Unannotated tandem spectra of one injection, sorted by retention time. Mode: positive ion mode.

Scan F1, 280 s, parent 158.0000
LOW: 148.019 | MID: 78.997 | HIGH: 97.008 106.992 | TOP: 125.003

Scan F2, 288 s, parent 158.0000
LOW: 148.019 | MID: 78.997 | HIGH: 97.008 106.992 | TOP: 125.003

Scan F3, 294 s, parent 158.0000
LOW: 148.019 | MID: 78.997 | HIGH: 97.008 106.992 | TOP: 125.003

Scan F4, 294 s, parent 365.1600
LOW: 107.086 269.117 | MID: 347.150 301.143 319.154 133.101 329.138 273.148 283.133 255.137 347.113 231.138 135.081 187.112 319.117 171.117 157.101 135.117 227.107 311.129 213.091 241.122 303.158 301.108 123.081 213.127 161.096 215.107 217.122 329.174 203.108 185.096 173.096 259.132 245.116 | TOP: 365.158

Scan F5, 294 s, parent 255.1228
MID: 179.106 145.101 181.086 111.044 95.049 131.086 167.106 97.065 151.076 125.060 105.070 85.029 223.097 139.112 237.148 | HIGH: 177.091 111.081 237.112 121.101 219.102 197.081 209.117 109.065 135.081 107.086 163.112 93.070 139.076 83.049 | TOP: 123.081 191.107 149.096 255.121 195.102 137.060 153.091

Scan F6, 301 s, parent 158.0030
LOW: 148.019 | MID: 78.997 | HIGH: 97.008 106.992 | TOP: 125.003

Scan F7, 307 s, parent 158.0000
LOW: 148.019 | MID: 78.997 | HIGH: 97.008 106.992 | TOP: 125.003

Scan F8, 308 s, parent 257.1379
LOW: 225.102 109.101 95.086 183.102 137.096 165.128 135.080 161.097 181.085 121.101 93.070 81.070 97.065 | MID: 221.117 175.112 111.044 151.112 239.128 211.133 214.123 147.117 203.107 109.065 123.117 169.122 179.107 123.080 133.101 107.086 197.116 119.086 | HIGH: 113.060 193.123 111.081 101.060 | TOP: 257.136

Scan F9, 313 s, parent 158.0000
LOW: 148.019 130.008 | MID: 78.997 | HIGH: 97.008 106.992 | TOP: 125.003

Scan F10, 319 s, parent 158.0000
LOW: 148.019 | MID: 78.997 | HIGH: 97.008 106.992 | TOP: 125.003

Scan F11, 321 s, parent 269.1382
MID: 101.060 223.133 95.086 211.097 135.081 81.070 159.117 145.102 93.070 167.107 195.102 119.086 113.060 187.112 147.080 111.044 109.101 83.049 | HIGH: 125.060 205.123 163.112 209.117 107.086 191.107 85.029 121.101 193.086 233.118 97.065 149.096 | TOP: 169.086 165.091 123.081 109.065 269.136 251.128

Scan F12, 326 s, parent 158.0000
LOW: 148.019 | MID: 78.997 | HIGH: 97.008 106.992 | TOP: 125.003

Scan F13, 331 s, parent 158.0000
LOW: 148.019 | MID: 78.997 | HIGH: 97.008 106.992 | TOP: 125.003

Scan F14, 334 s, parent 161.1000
LOW: 91.054 127.041 105.070 143.086 | MID: 138.034 136.046 119.086 | TOP: 133.065 161.096

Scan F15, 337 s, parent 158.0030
LOW: 148.019 | MID: 78.997 | HIGH: 97.008 106.992 | TOP: 125.003

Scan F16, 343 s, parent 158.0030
LOW: 148.019 130.008 | MID: 78.997 | HIGH: 97.008 106.992 | TOP: 125.003

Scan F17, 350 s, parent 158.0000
LOW: 148.019 130.008 | MID: 78.997 | HIGH: 97.008 106.992 | TOP: 125.003

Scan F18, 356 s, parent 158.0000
LOW: 148.019 130.008 | MID: 78.997 | HIGH: 97.008 106.992 | TOP: 125.003

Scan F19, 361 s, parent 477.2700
LOW: 405.248 441.350 264.233 246.222 159.117 447.344 161.096 210.150 | MID: 349.183 459.359 | TOP: 477.268

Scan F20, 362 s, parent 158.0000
LOW: 148.019 | MID: 78.997 | HIGH: 97.008 106.992 | TOP: 125.003

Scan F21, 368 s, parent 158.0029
LOW: 148.019 | MID: 78.997 | HIGH: 97.008 106.992 | TOP: 125.003

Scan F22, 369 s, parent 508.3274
LOW: 87.044 109.065 93.070 471.851 102.068 276.870 378.111 256.073 119.086 191.143 | MID: 490.315 110.096 133.086 | HIGH: 89.060 | TOP: 508.323

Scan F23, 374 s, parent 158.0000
LOW: 148.019 158.003 | MID: 78.997 | HIGH: 97.008 106.992 | TOP: 125.003

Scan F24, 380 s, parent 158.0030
LOW: 148.019 | MID: 78.997 | HIGH: 97.008 106.992 | TOP: 125.003

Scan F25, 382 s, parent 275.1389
LOW: 215.143 212.107 107.086 228.090 145.102 257.154 113.060 179.107 211.029 252.092 166.996 123.081 84.960 133.101 109.101 93.070 127.112 204.139 216.101 | MID: 210.951 229.134 242.106 111.081 140.071 228.962 202.123 136.076 124.076 188.108 129.091 155.070 119.086 | HIGH: 258.113 230.118 257.130 | TOP: 275.138

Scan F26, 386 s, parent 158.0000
LOW: 148.019 130.008 | MID: 78.997 | HIGH: 97.008 106.992 | TOP: 125.003

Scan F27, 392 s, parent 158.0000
LOW: 148.019 130.008 | MID: 78.997 | HIGH: 97.008 106.992 | TOP: 125.003

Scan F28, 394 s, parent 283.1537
MID: 163.112 137.096 129.055 109.065 237.148 119.086 133.101 165.091 179.107 155.071 135.117 195.137 145.101 83.086 147.080 111.044 97.065 139.040 | HIGH: 225.112 107.086 113.060 207.102 123.081 181.122 205.123 111.081 247.133 139.076 177.128 219.138 153.091 | TOP: 181.086 223.133 265.143 125.096 283.152

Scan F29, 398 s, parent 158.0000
LOW: 148.019 130.008 | MID: 78.997 | HIGH: 97.008 106.992 | TOP: 125.003

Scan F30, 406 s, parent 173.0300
LOW: 173.030 149.941 97.008 | MID: 132.004 99.003 | TOP: 150.014 122.019

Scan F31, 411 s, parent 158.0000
LOW: 148.019 158.003 | MID: 78.997 | HIGH: 97.008 106.992 | TOP: 125.003

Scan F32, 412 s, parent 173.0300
LOW: 173.030 97.008 149.941 | MID: 132.004 99.003 | TOP: 150.014 122.019

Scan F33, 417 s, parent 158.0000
LOW: 148.019 | MID: 78.997 | HIGH: 97.008 106.992 | TOP: 125.003

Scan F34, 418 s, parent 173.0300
LOW: 173.030 149.941 97.008 145.035 | MID: 132.004 99.003 | TOP: 150.014 122.019

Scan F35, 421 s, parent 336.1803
LOW: 304.153 318.244 318.137 290.177 318.200 301.145 81.070 174.092 280.789 162.092 135.080 243.101 254.162 173.133 124.076 119.086 111.080 145.101 147.118 93.037 121.102 102.872 | MID: 272.165 300.161 244.170 176.107 319.155 169.086 | HIGH: 336.184 | TOP: 318.170

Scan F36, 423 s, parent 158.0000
LOW: 148.019 130.008 158.003 | MID: 78.997 | HIGH: 97.008 106.992 | TOP: 125.003

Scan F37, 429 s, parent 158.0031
LOW: 148.019 130.008 | MID: 78.997 | HIGH: 97.008 106.992 | TOP: 125.003

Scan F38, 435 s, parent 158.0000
LOW: 148.019 130.008 | MID: 78.997 | HIGH: 97.008 106.992 | TOP: 125.003

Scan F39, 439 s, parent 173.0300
LOW: 173.030 149.941 97.008 | MID: 132.004 99.003 | TOP: 150.014 122.019

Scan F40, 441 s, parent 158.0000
LOW: 148.019 130.008 | MID: 78.997 | HIGH: 97.008 106.992 | TOP: 125.003

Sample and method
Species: Pseudo-nitzschia multiseries
MS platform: Q-Exactive
Material: culture dissolved organic matter
Extract: filtered (DOM)
Dataset: Pseudonitzschia Metabolomes
